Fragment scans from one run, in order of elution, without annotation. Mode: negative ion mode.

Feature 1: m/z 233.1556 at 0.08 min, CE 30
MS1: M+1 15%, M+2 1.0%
strong (>30%): 233.1551
weak (<5%): 186.9467 164.9579 116.9219 100.9269 99.9269 96.9706 83.0507

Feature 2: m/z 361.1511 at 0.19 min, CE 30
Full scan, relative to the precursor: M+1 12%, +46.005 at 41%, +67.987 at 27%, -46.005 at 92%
strong (>30%): 112.9867 99.0463 87.0095 61.9882
medium (5-30%): 330.2958 322.9122 153.0729 151.9728 145.0896

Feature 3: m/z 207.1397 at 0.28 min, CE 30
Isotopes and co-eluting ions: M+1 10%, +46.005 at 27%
strong (>30%): 207.1396 162.9838
medium (5-30%): 160.9480 118.9940 103.9212 61.9882
weak (<5%): 186.9994 162.9332 160.9409 123.9473

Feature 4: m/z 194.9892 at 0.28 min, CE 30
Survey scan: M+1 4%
strong (>30%): 130.9936
weak (<5%): 92.9300 61.9883

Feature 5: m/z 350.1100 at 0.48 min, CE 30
strong (>30%): 61.9882
weak (<5%): 129.9765 107.0464 87.0095

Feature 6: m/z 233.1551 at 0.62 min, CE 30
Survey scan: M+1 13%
strong (>30%): 233.1551
weak (<5%): 186.9473 164.9579 112.9869 96.9707 83.0508

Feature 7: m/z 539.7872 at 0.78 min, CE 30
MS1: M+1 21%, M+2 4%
strong (>30%): 61.9883
medium (5-30%): 529.2640 526.8511 520.4344 491.8244 363.8180 273.8388 255.2331 235.7950 106.0472

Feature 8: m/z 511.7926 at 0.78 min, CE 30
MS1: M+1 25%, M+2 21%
strong (>30%): 68.9511 68.9490 61.9883
medium (5-30%): 343.2367 312.0527 282.2653 143.0838 102.1302

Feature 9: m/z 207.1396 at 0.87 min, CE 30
strong (>30%): 207.1396 162.9838
medium (5-30%): 118.9941 61.9883
weak (<5%): 166.9935 160.9481 160.9413 146.9885 139.0023 103.9213

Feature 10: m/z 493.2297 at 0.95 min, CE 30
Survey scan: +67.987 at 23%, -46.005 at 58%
strong (>30%): 68.9914 68.9894 61.9883
medium (5-30%): 332.7575 268.8076 178.0157 104.1163 87.0095 58.8957 56.0795

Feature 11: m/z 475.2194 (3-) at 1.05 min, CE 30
strong (>30%): 1123.7971 749.0062 475.2188 112.9866
medium (5-30%): 776.7804 735.5623 531.1412 256.5506 223.8751 165.9079

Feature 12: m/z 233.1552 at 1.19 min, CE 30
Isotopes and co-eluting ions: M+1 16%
strong (>30%): 233.1550
weak (<5%): 186.9475 164.9580 164.9454 164.9279 112.9868 96.9707 83.0507

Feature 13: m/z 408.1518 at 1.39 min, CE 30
strong (>30%): 61.9882
weak (<5%): 306.3567 243.8578 190.0280 87.0094 75.9908

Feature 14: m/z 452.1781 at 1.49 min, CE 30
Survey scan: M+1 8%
strong (>30%): 69.0932 61.9883
medium (5-30%): 302.6938 296.3701 215.7980 173.9078 124.0084 112.9867 69.0953 53.9929

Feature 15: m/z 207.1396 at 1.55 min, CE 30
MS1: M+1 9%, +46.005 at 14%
strong (>30%): 207.1396 162.9838
medium (5-30%): 160.9483 118.9941
weak (<5%): 186.9995 160.9411 139.0023 69.0683 69.0663 61.9882

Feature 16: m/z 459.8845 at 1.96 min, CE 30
strong (>30%): 119.9479 112.9867 68.9957
medium (5-30%): 129.9769 61.9882
weak (<5%): 273.7912 273.1946 193.2087 135.8756 80.8946

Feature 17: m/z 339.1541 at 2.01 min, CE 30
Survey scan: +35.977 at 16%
strong (>30%): 112.9867
medium (5-30%): 68.9957 61.9882
weak (<5%): 271.1556 119.9483 101.0616 80.9173 57.0343

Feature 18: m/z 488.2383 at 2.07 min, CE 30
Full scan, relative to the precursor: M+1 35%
strong (>30%): 162.8398 112.9867
medium (5-30%): 465.7826 377.8357 281.2830 160.8430 142.9401 68.9957 61.9882 55.9784

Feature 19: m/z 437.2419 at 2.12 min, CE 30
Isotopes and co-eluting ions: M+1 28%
strong (>30%): 61.9883
medium (5-30%): 162.8400
weak (<5%): 112.9867

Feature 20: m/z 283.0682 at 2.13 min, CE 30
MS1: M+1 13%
strong (>30%): 80.9656
medium (5-30%): 265.1809 239.2022
weak (<5%): 239.1656 101.0618 59.0137

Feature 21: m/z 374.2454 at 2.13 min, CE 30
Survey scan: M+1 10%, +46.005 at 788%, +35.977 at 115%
strong (>30%): 374.2453
weak (<5%): 69.0016 61.9882

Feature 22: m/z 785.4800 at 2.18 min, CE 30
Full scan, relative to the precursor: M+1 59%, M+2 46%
strong (>30%): 753.1625 622.5050 596.0140 528.4611 473.2915 242.0706 233.0262 153.8275 126.8796 59.0402

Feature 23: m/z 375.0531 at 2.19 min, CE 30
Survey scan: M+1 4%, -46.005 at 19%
strong (>30%): 329.0472 309.0409 231.0128 175.0217 155.0154
medium (5-30%): 102.9578 96.9936 61.9882

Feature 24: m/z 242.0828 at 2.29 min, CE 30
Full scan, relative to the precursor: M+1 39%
strong (>30%): 242.0827
medium (5-30%): 227.0594 198.1588 174.9569 146.9622
weak (<5%): 225.1506 218.9770 197.1554 181.1608 59.0137

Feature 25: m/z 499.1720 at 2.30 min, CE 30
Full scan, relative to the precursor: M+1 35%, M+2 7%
strong (>30%): 112.9867 68.9958 68.9830
weak (<5%): 342.9560 341.8144 269.0175 177.1885 133.0553 86.9488 61.9881

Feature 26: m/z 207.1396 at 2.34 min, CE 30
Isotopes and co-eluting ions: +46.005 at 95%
strong (>30%): 207.1396
medium (5-30%): 162.9838
weak (<5%): 186.9998 166.9935 163.0049 160.9483 118.9940 103.9213 103.0011 92.9967

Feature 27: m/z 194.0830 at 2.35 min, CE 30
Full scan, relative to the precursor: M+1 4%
strong (>30%): 194.0829
medium (5-30%): 130.9936
weak (<5%): 92.9298

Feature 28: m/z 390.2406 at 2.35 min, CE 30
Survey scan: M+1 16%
strong (>30%): 390.2403
weak (<5%): 70.0198 61.9882

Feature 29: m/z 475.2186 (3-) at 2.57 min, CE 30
strong (>30%): 156.5646 145.0515 112.9868
medium (5-30%): 1144.7183 173.0462 147.6598 147.1828 143.0720 139.9303 122.8475

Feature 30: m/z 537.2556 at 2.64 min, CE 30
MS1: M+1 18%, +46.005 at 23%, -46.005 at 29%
strong (>30%): 68.9104 68.9083
medium (5-30%): 518.5035 316.2404 248.2624 159.0668 116.1115 111.9125 87.0095 61.9882

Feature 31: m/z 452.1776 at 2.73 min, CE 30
strong (>30%): 69.0991 61.9883
medium (5-30%): 238.8762 134.0059 112.9868
weak (<5%): 312.8333 256.9857 181.9532 117.1144

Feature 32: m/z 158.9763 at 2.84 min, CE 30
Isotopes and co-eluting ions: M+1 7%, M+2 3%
strong (>30%): 115.9218
medium (5-30%): 130.9846 101.0254 97.0669 57.0344
weak (<5%): 116.9220 115.0775 102.9898

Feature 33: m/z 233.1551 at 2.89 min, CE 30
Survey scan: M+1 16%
strong (>30%): 233.1551
weak (<5%): 186.9471 164.9579 164.9454 100.9270 96.9706 83.0507 70.0220

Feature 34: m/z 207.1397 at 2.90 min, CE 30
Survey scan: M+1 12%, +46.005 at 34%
strong (>30%): 207.1396 162.9838
medium (5-30%): 186.9994 163.0049 118.9940
weak (<5%): 166.9935 163.0772 160.9484 139.0023 61.9882

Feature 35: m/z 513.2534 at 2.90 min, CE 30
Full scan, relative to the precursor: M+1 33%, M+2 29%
strong (>30%): 513.2530 291.1604 223.1017 96.9610
medium (5-30%): 489.9808 247.1700 221.0858 141.1295 134.0382 121.0305

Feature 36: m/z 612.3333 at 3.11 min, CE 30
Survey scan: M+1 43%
strong (>30%): 68.9127 61.9883
medium (5-30%): 472.6972 390.9373 327.2332 283.2442 182.7770 131.8329 78.0064 68.9147

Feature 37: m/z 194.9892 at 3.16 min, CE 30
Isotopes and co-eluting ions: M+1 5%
strong (>30%): 130.9936
weak (<5%): 194.9896 92.9299 68.9614

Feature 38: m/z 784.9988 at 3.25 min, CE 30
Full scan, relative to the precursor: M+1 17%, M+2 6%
strong (>30%): 702.8583 648.6367 592.3538 582.9016 490.3094 405.7622 388.9955 362.7784 336.6996 281.7475

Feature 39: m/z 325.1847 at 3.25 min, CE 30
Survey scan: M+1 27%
strong (>30%): 325.1847
weak (<5%): 315.9778 281.2499 273.1284 244.9853 172.8444 145.8827 112.9867 61.9882 54.0311

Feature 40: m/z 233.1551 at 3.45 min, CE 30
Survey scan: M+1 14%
strong (>30%): 233.1551
weak (<5%): 186.9471 164.9579 96.9706 83.0507 70.0251

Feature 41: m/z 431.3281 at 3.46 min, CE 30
strong (>30%): 431.3286 145.0992
medium (5-30%): 112.9866
weak (<5%): 87.0094 61.9882

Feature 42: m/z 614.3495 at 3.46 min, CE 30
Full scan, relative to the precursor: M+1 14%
strong (>30%): 329.2493
medium (5-30%): 559.9973 487.3302 242.0803 241.1361 208.1449 124.9643 61.9882
weak (<5%): 136.0376 73.0882

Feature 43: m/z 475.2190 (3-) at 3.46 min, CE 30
strong (>30%): 279.2332 112.9867
medium (5-30%): 1045.3550 965.1025 897.4717 475.2156 467.1172 343.9179 144.9931 113.0619

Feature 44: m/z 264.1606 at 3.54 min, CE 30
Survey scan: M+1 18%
strong (>30%): 264.1606
weak (<5%): 164.0363 112.9866 61.9882

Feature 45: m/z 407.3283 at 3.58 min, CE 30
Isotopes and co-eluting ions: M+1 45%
strong (>30%): 407.3285
medium (5-30%): 145.0992 61.9882
weak (<5%): 196.0383 128.9565 113.0618 99.0461 97.0667 87.0093 51.9140

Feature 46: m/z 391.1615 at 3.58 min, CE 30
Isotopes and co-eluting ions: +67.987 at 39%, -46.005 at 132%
strong (>30%): 87.0095 61.9883
medium (5-30%): 276.9316 266.9855 113.0621 103.1176 102.9579 99.0462

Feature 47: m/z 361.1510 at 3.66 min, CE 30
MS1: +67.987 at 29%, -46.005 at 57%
strong (>30%): 99.0463 87.0093 61.9882
medium (5-30%): 361.1523 320.9973 320.1639 293.1793 128.9089 113.0619 70.9355

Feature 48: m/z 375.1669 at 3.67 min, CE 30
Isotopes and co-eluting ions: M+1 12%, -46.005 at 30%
strong (>30%): 329.1597 143.0723 112.9866 102.9769 97.0669 87.0095 61.9882
medium (5-30%): 97.0306 78.9531 74.9263

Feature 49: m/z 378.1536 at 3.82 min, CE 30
strong (>30%): 174.9570 112.9867 69.0774 68.9958 61.9883
medium (5-30%): 337.8183 268.0654 197.9863 85.9788 69.0794

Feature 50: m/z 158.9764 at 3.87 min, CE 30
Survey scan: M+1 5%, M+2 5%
strong (>30%): 115.9218
medium (5-30%): 130.9846 115.0775 101.0254 97.0669 57.0344
weak (<5%): 116.9220 102.9898

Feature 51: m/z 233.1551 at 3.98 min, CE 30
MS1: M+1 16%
strong (>30%): 233.1550
weak (<5%): 186.9471 164.9578 96.9707 83.0508

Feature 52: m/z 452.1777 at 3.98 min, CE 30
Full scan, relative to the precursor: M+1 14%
strong (>30%): 61.9883
medium (5-30%): 112.9865
weak (<5%): 176.0896

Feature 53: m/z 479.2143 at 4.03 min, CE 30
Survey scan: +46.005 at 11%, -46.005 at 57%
strong (>30%): 69.0374 69.0353 61.9882
medium (5-30%): 416.4275 362.0820 355.4297 265.3197 237.9983 207.0346 97.1257

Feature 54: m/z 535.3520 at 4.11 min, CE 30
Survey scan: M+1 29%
strong (>30%): 475.3306 69.0083
medium (5-30%): 429.0825 370.3710 168.0441 151.0336 80.8711 78.9594 65.8954 61.9882

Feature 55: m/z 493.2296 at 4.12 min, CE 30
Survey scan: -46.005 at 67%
strong (>30%): 69.0566 69.0546 61.9883
medium (5-30%): 424.2381 416.1089 373.6888 367.3419 97.0669 87.0094

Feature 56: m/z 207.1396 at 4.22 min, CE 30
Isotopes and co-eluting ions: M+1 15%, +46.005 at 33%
strong (>30%): 207.1396 162.9838
medium (5-30%): 163.0052 118.9939
weak (<5%): 186.9996 166.9934 160.9484 139.0025 103.9213 61.9883

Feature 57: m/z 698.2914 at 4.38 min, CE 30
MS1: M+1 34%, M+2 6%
strong (>30%): 61.9882

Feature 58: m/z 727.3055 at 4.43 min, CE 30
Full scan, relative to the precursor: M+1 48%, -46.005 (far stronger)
strong (>30%): 708.8234 599.5975 341.7397 261.2391 233.1768 187.0675 61.9882 58.0418

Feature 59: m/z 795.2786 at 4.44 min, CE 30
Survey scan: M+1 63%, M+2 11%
strong (>30%): 115.9216
medium (5-30%): 785.4325 770.6445 654.9429 409.4915 405.4399 383.6626 234.1437 160.1227 158.9761

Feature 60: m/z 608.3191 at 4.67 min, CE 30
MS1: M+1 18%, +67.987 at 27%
strong (>30%): 112.9867
medium (5-30%): 463.4936 387.2702 314.3853 176.0819 156.0412 106.1422 61.9882 57.0117

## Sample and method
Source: Homo sapiens
MS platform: Thermo Q Exactive Orbitrap
Material: pancreatic cancer cells
Extract: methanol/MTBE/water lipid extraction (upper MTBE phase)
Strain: MiaPaCa-2
Sample: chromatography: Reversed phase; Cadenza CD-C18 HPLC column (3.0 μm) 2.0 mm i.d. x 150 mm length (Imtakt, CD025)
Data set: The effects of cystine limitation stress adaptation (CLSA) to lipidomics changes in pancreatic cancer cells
